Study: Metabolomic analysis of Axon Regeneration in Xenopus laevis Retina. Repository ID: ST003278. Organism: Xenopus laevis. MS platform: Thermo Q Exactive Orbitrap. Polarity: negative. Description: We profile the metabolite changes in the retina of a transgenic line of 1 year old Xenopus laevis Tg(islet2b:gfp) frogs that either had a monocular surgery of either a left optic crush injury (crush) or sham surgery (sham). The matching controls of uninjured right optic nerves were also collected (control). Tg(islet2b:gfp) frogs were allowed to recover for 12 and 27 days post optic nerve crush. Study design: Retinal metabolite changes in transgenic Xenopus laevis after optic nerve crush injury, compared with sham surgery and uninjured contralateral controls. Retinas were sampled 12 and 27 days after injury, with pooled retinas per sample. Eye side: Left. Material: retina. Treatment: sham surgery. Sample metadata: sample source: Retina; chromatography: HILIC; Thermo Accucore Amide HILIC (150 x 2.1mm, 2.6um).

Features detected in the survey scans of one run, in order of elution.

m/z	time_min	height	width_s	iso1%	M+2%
168.912	13.53	4.6e3	13	-	-
197.038	13.53	4.0e3	8	-	-
240.005	13.53	2.4e3	6	-	-
278.073	13.53	2.4e3	16	-	-
231.071	13.53	2.3e3	13	-	-
221.852	13.59	4.6e4	3	-	-
205.839	13.59	4.4e4	3	-	-
84.950	13.59	4.2e4	3	-	-
207.836	13.59	4.1e4	3	-	-
136.862	13.59	3.7e4	3	-	-
180.972	13.59	3.5e4	3	-	-
259.816	13.59	3.4e4	4	-	-
235.084	13.59	3.1e4	4	-	-
128.959	13.59	3.1e4	3	-	-
92.006	13.59	2.8e4	4	-	-
158.846	13.59	2.7e4	3	-	-
102.956	13.59	2.4e4	5	-	-
127.000	13.59	2.3e4	4	-	-
161.842	13.59	2.3e4	5	-	-
92.927	13.59	2.2e4	5	-	-
443.679	13.59	2.1e4	12	-	-
258.047	13.59	2.1e4	3	-	-
248.961	13.59	1.9e4	4	-	-
119.034	13.59	1.9e4	3	-	-
223.849	13.59	1.8e4	6	-	-
123.901	13.59	1.7e4	4	-	-
163.839	13.59	1.5e4	4	-	-
159.844	13.59	1.5e4	5	-	-
166.832	13.59	1.3e4	6	-	-
94.924	13.59	1.3e4	5	-	-
209.833	13.59	1.2e4	5	-	-
257.053	13.59	9.1e3	3	-	-
119.946	13.59	9.1e3	4	-	-
93.007	13.59	8.3e3	4	-	-
129.975	13.59	8.1e3	4	-	-
94.989	13.59	5.8e3	5	-	-
167.931	13.59	5.2e3	4	-	-
190.894	13.59	4.2e3	9	-	-
217.860	13.59	3.9e3	10	-	-
256.994	13.59	3.9e3	22	-	-
325.185	13.59	3.7e3	10	-	-
116.971	13.59	3.7e3	21	-	-
182.988	13.59	3.5e3	17	-	-
298.097	13.59	2.6e3	8	-	-
209.061	13.59	2.3e3	13	-	-
82.953	13.64	2.0e4	3	-	-
84.950	13.69	4.7e4	4	-	-
196.811	13.69	1.2e4	3	-	-
94.989	13.69	1.2e4	4	-	-
107.993	13.69	1.1e4	9	-	-
80.973	13.69	5.8e3	8	-	-
130.956	13.69	2.6e3	13	-	-
173.091	13.71	3.7e4	10	-	-
188.897	13.71	7.0e3	9	-	-
187.860	13.71	6.4e3	7	-	-
257.053	13.71	5.5e3	13	-	-
116.927	13.71	5.3e3	12	-	-
221.800	13.71	2.9e3	7	-	-
231.932	13.71	2.6e3	13	-	-
167.931	13.72	3.7e3	13	-	-
180.972	13.74	3.5e4	5	-	-
136.862	13.74	2.9e4	6	-	-
259.816	13.74	2.7e4	7	-	-
127.000	13.74	2.4e4	5	-	-
248.961	13.74	2.2e4	6	-	-
161.842	13.74	2.1e4	7	-	-
209.833	13.74	1.8e4	10	-	-
158.846	13.74	1.7e4	5	-	-
421.227	13.74	1.3e4	6	-	-
381.160	13.74	1.2e4	12	-	-
316.948	13.74	1.0e4	6	-	-
163.839	13.74	1.0e4	6	-	-
437.688	13.74	9.8e3	5	-	-
194.988	13.74	9.4e3	6	-	-
166.832	13.74	9.3e3	7	-	-
119.946	13.74	8.9e3	7	-	-
286.081	13.74	8.4e3	10	-	-
262.976	13.74	8.1e3	7	-	-
125.899	13.74	7.5e3	5	-	-
330.964	13.74	7.4e3	8	-	-
124.006	13.74	7.4e3	5	-	-
467.716	13.74	7.2e3	9	-	-
253.827	13.74	7.0e3	9	-	-
186.103	13.74	6.7e3	12	-	-
142.909	13.74	6.5e3	8	-	-
211.065	13.74	5.9e3	10	-	-
200.119	13.74	5.6e3	13	-	-
238.932	13.74	5.3e3	12	-	-
150.886	13.74	4.8e3	5	-	-
261.813	13.74	4.4e3	13	-	-
384.936	13.74	3.5e3	7	-	-
172.941	13.74	3.1e3	13	-	-
236.087	13.74	2.9e3	10	-	-
87.712	13.74	2.8e3	9	-	-
259.050	13.74	2.7e3	13	-	-
195.805	13.74	2.7e3	5	-	-
177.844	13.76	6.2e3	9	-	-
258.819	13.76	5.5e3	8	-	-
110.898	13.76	4.5e3	10	-	-
190.928	13.76	4.0e3	13	-	-
434.579	13.76	3.6e3	10	-	-
325.185	13.76	3.4e3	12	-	-
202.802	13.76	3.3e3	9	-	-
166.836	13.76	3.2e3	12	-	-
411.653	13.76	3.1e3	9	-	-
432.583	13.76	2.8e3	8	-	-
221.842	13.76	2.5e3	12	-	-
197.814	13.76	2.2e3	7	-	-
87.708	13.78	2.5e3	17	-	-
87.714	13.78	2.3e3	6	-	-
190.894	13.79	6.2e3	15	-	-
182.022	13.79	5.4e3	10	-	-
218.093	13.81	4.8e4	10	-	-
235.084	13.81	3.7e4	12	-	-
92.927	13.81	2.7e4	12	-	-
159.844	13.81	2.5e4	4	-	-
119.034	13.81	2.5e4	6	-	-
258.047	13.81	2.2e4	10	-	-
123.901	13.81	2.1e4	4	-	-
223.849	13.81	2.0e4	12	-	-
136.861	13.81	1.8e4	10	-	-
94.924	13.81	1.7e4	12	-	-
162.841	13.81	1.3e4	4	-	-
129.975	13.81	1.2e4	4	-	-
148.007	13.81	9.8e3	12	-	-
140.912	13.81	9.6e3	4	-	-
203.799	13.81	9.5e3	4	-	-
155.873	13.81	8.3e3	12	-	-
469.713	13.81	8.2e3	9	-	-
214.135	13.81	8.0e3	10	-	-
256.822	13.81	7.9e3	9	-	-
196.947	13.81	7.5e3	10	-	-
137.008	13.81	7.2e3	4	-	-
179.841	13.81	7.1e3	5	-	-
142.909	13.81	6.2e3	3	-	-
89.023	13.81	6.1e3	7	-	-
113.988	13.81	5.9e3	10	-	-
152.883	13.81	5.4e3	13	-	-
471.710	13.81	5.2e3	13	-	-
250.112	13.81	5.1e3	12	-	-
383.157	13.81	4.7e3	9	-	-
166.834	13.81	4.7e3	9	-	-
413.650	13.81	4.5e3	13	-	-
265.851	13.81	4.2e3	13	-	-
465.719	13.81	4.1e3	10	-	-
199.035	13.81	4.1e3	6	-	-
332.922	13.81	3.8e3	10	-	-
96.986	13.81	3.7e3	8	-	-
162.912	13.81	3.4e3	13	-	-
96.921	13.81	3.3e3	9	-	-
203.844	13.81	3.1e3	13	-	-
422.230	13.81	2.9e3	13	-	-
144.034	13.81	2.8e3	14	-	-
186.864	13.81	2.7e3	10	-	-
114.989	13.81	2.7e3	9	-	-
70.945	13.81	2.7e3	28	-	-
281.864	13.81	2.4e3	13	-	-
188.971	13.81	2.2e3	13	-	-
284.081	13.81	2.1e3	8	-	-
212.979	13.85	3.3e3	18	-	-
193.815	13.90	3.5e4	8	-	-
84.950	13.90	1.9e4	3	-	-
159.844	13.90	1.4e4	4	-	-
123.901	13.90	1.3e4	5	-	-
203.799	13.90	6.4e3	6	-	-
170.944	13.90	4.9e3	6	-	-
789.346	13.92	2.2e3	7	-	-
82.971	14.02	4.1e4	7	-	-
134.864	14.02	3.4e4	4	-	-
164.835	14.02	1.9e4	4	-	-
128.959	14.02	1.7e4	3	-	-
94.924	14.02	1.4e4	8	-	-
102.956	14.02	1.1e4	3	-	-
140.912	14.02	8.6e3	6	-	-
84.950	14.04	4.2e4	7	-	-
180.972	14.04	3.5e4	6	-	-
259.816	14.04	3.3e4	6	-	-
258.047	14.04	2.7e4	7	-	-
159.844	14.04	2.6e4	6	-	-
119.034	14.04	2.2e4	7	-	-
92.927	14.04	2.0e4	8	-	-
127.000	14.04	1.9e4	6	-	-
248.961	14.04	1.9e4	6	-	-
441.682	14.04	1.8e4	7	-	-
209.833	14.04	1.5e4	6	-	-
223.849	14.04	1.5e4	7	-	-
421.227	14.04	1.4e4	7	-	-
136.861	14.04	1.3e4	6	-	-
188.897	14.04	1.1e4	4	-	-
182.022	14.04	1.1e4	6	-	-
158.846	14.04	1.1e4	6	-	-
124.006	14.04	9.9e3	6	-	-
214.135	14.04	9.7e3	6	-	-
170.944	14.04	8.1e3	8	-	-
135.970	14.04	7.7e3	6	-	-
118.930	14.04	7.3e3	6	-	-
155.873	14.04	7.3e3	6	-	-
150.886	14.04	6.7e3	6	-	-
116.003	14.04	6.6e3	7	-	-
164.838	14.04	6.4e3	7	-	-
196.947	14.04	6.3e3	8	-	-
177.844	14.04	5.8e3	7	-	-
179.841	14.04	5.7e3	5	-	-
316.948	14.04	5.4e3	6	-	-
222.080	14.04	5.1e3	7	-	-
110.898	14.04	5.0e3	6	-	-
325.185	14.04	3.6e3	6	-	-
258.991	14.04	3.1e3	4	-	-
182.988	14.04	2.7e3	8	-	-
164.835	14.06	4.1e4	5	-	-
235.084	14.06	4.1e4	6	-	-
136.862	14.06	3.7e4	6	-	-
161.841	14.06	2.7e4	6	-	-
123.901	14.06	2.6e4	5	-	-
162.842	14.06	1.8e4	8	-	-
439.685	14.06	1.8e4	7	-	-
381.160	14.06	1.7e4	6	22	-
116.927	14.06	1.3e4	5	-	-
119.946	14.06	1.3e4	8	-	-
148.007	14.06	1.3e4	6	-	-
186.103	14.06	1.2e4	6	-	-
286.081	14.06	1.1e4	7	-	-
200.119	14.06	1.0e4	5	-	-
167.931	14.06	1.0e4	6	-	-
163.838	14.06	1.0e4	6	-	-
142.909	14.06	9.5e3	6	-	-
129.975	14.06	9.4e3	6	-	-
167.836	14.06	9.3e3	6	-	-
144.923	14.06	8.8e3	5	-	-
437.688	14.06	8.8e3	6	-	-
136.891	14.06	7.5e3	6	-	-
169.833	14.06	7.4e3	5	-	-
258.819	14.06	7.4e3	7	-	-
153.868	14.06	7.2e3	10	-	-
256.822	14.06	7.0e3	6	-	-
469.713	14.06	6.9e3	7	-	-
236.096	14.06	6.8e3	5	-	-
138.859	14.06	6.6e3	5	-	-
250.112	14.06	6.5e3	5	-	-
152.883	14.06	6.5e3	5	-	-
166.915	14.06	6.4e3	6	-	-
166.834	14.06	6.4e3	7	-	-
467.716	14.06	6.0e3	7	-	-
256.994	14.06	5.8e3	6	-	-
173.084	14.06	5.7e3	10	-	-
168.912	14.06	5.4e3	4	-	-
330.964	14.06	5.1e3	9	-	-
261.813	14.06	4.8e3	9	-	-
166.836	14.06	4.8e3	6	-	-
445.676	14.06	4.7e3	8	-	-
231.932	14.06	4.6e3	6	-	-
278.073	14.06	4.2e3	16	-	-
121.943	14.06	4.1e3	6	-	-
471.710	14.06	4.0e3	7	-	-
179.902	14.06	4.0e3	8	-	-
155.865	14.06	4.0e3	7	-	-
465.719	14.06	3.5e3	8	-	-
298.097	14.06	3.4e3	17	-	-
245.947	14.06	3.0e3	7	-	-
120.927	14.06	3.0e3	7	-	-
233.918	14.06	2.8e3	8	-	-
411.653	14.06	2.7e3	9	-	-
163.988	14.06	2.7e3	15	-	-
252.109	14.06	2.5e3	7	-	-
126.935	14.06	2.5e3	7	-	-
187.861	14.06	2.5e3	7	-	-
231.921	14.06	2.4e3	4	-	-
413.650	14.06	2.4e3	8	-	-
156.886	14.06	2.4e3	8	-	-
192.051	14.06	2.3e3	5	-	-
158.883	14.06	2.2e3	6	-	-
158.938	14.07	2.3e3	13	-	-
102.956	14.09	2.0e4	5	-	-
219.097	14.09	1.0e4	7	-	-
194.988	14.09	7.8e3	7	-	-
215.033	14.09	5.7e3	7	-	-
80.973	14.09	5.4e3	9	-	-
789.392	14.09	4.0e3	4	-	-
311.169	14.09	4.0e3	10	-	-
238.093	14.09	3.7e3	14	-	-
189.931	14.09	3.3e3	7	-	-
232.109	14.09	3.2e3	8	-	-
332.922	14.09	2.9e3	12	-	-
96.959	14.09	2.7e3	7	-	-
134.894	14.16	3.8e4	4	-	-
166.915	14.16	9.4e3	4	-	-
168.912	14.16	5.7e3	9	-	-
211.973	14.16	3.2e3	5	-	-
135.894	14.16	3.0e3	8	-	-
242.002	14.16	2.5e3	14	-	-
144.991	14.21	3.6e3	6	-	-
115.920	14.21	3.3e3	9	-	-
789.410	14.21	2.2e3	9	-	-
259.816	14.23	4.8e4	4	-	-
180.972	14.23	4.4e4	4	-	-
159.844	14.23	4.0e4	4	-	-
161.841	14.23	3.9e4	4	-	-
123.901	14.23	3.6e4	4	-	-
92.927	14.23	3.6e4	4	-	-
102.956	14.23	2.9e4	3	-	-
119.034	14.23	2.8e4	4	-	-
223.849	14.23	2.7e4	8	-	-
162.842	14.23	2.6e4	3	-	-
381.160	14.23	2.5e4	4	-	-
127.000	14.23	2.4e4	4	-	-
94.924	14.23	2.4e4	4	-	-
248.961	14.23	2.3e4	4	-	-
209.833	14.23	2.0e4	7	-	-
421.227	14.23	1.9e4	4	-	-
441.682	14.23	1.9e4	6	-	-
140.912	14.23	1.9e4	4	-	-
125.899	14.23	1.8e4	4	-	-
119.946	14.23	1.7e4	4	-	-
135.970	14.23	1.7e4	4	-	-
182.022	14.23	1.5e4	4	-	-
108.901	14.23	1.5e4	6	-	-
148.006	14.23	1.5e4	4	-	-
158.846	14.23	1.4e4	8	-	-
142.909	14.23	1.4e4	4	-	-
116.003	14.23	1.4e4	4	-	-
443.678	14.23	1.3e4	5	-	-
167.931	14.23	1.3e4	4	-	-
163.838	14.23	1.3e4	5	-	-
124.006	14.23	1.2e4	8	-	-
150.886	14.23	1.2e4	8	-	-
116.927	14.23	1.2e4	4	-	-
129.975	14.23	1.2e4	4	-	-
169.833	14.23	1.2e4	4	-	-
200.119	14.23	1.2e4	4	-	-
94.989	14.23	1.1e4	4	-	-
186.103	14.23	1.1e4	4	-	-
107.993	14.23	1.1e4	4	-	-
167.836	14.23	1.1e4	4	-	-
177.844	14.23	1.1e4	5	-	-
118.930	14.23	1.1e4	6	-	-
144.923	14.23	1.1e4	4	-	-
155.873	14.23	1.1e4	4	-	-
170.943	14.23	1.1e4	4	-	-
125.898	14.23	1.0e4	5	-	-
316.948	14.23	1.0e4	4	-	-
194.988	14.23	1.0e4	4	-	-
137.008	14.23	1.0e4	6	-	-
110.898	14.23	9.4e3	8	-	-
196.947	14.23	9.4e3	6	-	-
214.135	14.23	9.0e3	4	-	-
190.894	14.23	8.9e3	5	-	-
256.822	14.23	8.9e3	8	-	-
262.976	14.23	8.6e3	5	-	-
166.834	14.23	8.5e3	5	-	-
383.157	14.23	8.1e3	4	-	-
253.827	14.23	8.0e3	8	-	-
146.965	14.23	8.0e3	4	-	-
173.084	14.23	7.7e3	7	-	-
254.997	14.23	7.6e3	5	-	-
138.859	14.23	7.5e3	4	-	-
469.713	14.23	7.4e3	5	-	-
118.000	14.23	7.3e3	4	-	-
236.096	14.23	7.2e3	7	-	-
231.931	14.23	7.2e3	5	-	-
256.994	14.23	7.1e3	9	-	-
250.112	14.23	6.9e3	4	-	-
70.945	14.23	6.8e3	4	-	-
437.687	14.23	6.8e3	5	-	-
152.883	14.23	6.5e3	6	-	-
238.932	14.23	6.5e3	9	-	-
89.023	14.23	6.4e3	5	-	-
264.935	14.23	6.2e3	17	-	-
222.080	14.23	6.2e3	4	-	-
127.896	14.23	6.2e3	5	-	-
280.070	14.23	6.1e3	4	-	-
169.873	14.23	5.8e3	3	-	-
155.865	14.23	5.6e3	5	-	-
150.941	14.23	5.4e3	6	-	-
184.019	14.23	5.4e3	9	-	-
228.994	14.23	5.4e3	7	-	-
169.928	14.23	5.3e3	5	-	-
166.832	14.23	5.3e3	14	-	-
162.902	14.23	5.2e3	6	-	-
199.035	14.23	5.1e3	8	-	-
215.032	14.23	5.1e3	5	-	-
261.813	14.23	4.8e3	5	-	-
72.942	14.23	4.5e3	7	-	-
145.949	14.23	4.5e3	8	-	-
325.185	14.23	4.5e3	5	-	-
126.979	14.23	4.5e3	5	-	-
171.831	14.23	4.3e3	7	-	-
197.038	14.23	4.3e3	14	-	-
203.844	14.23	4.3e3	5	-	-
115.003	14.23	4.2e3	9	-	-
130.956	14.23	4.0e3	5	-	-
298.943	14.23	3.9e3	8	-	-
172.941	14.23	3.9e3	5	-	-
120.927	14.23	3.6e3	6	-	-
230.007	14.23	3.6e3	10	-	-
126.935	14.23	3.5e3	4	-	-
344.979	14.23	3.4e3	4	-	-
231.071	14.23	3.2e3	4	-	-
105.959	14.23	3.0e3	7	-	-
224.077	14.23	2.9e3	8	-	-
87.711	14.23	2.6e3	6	-	-
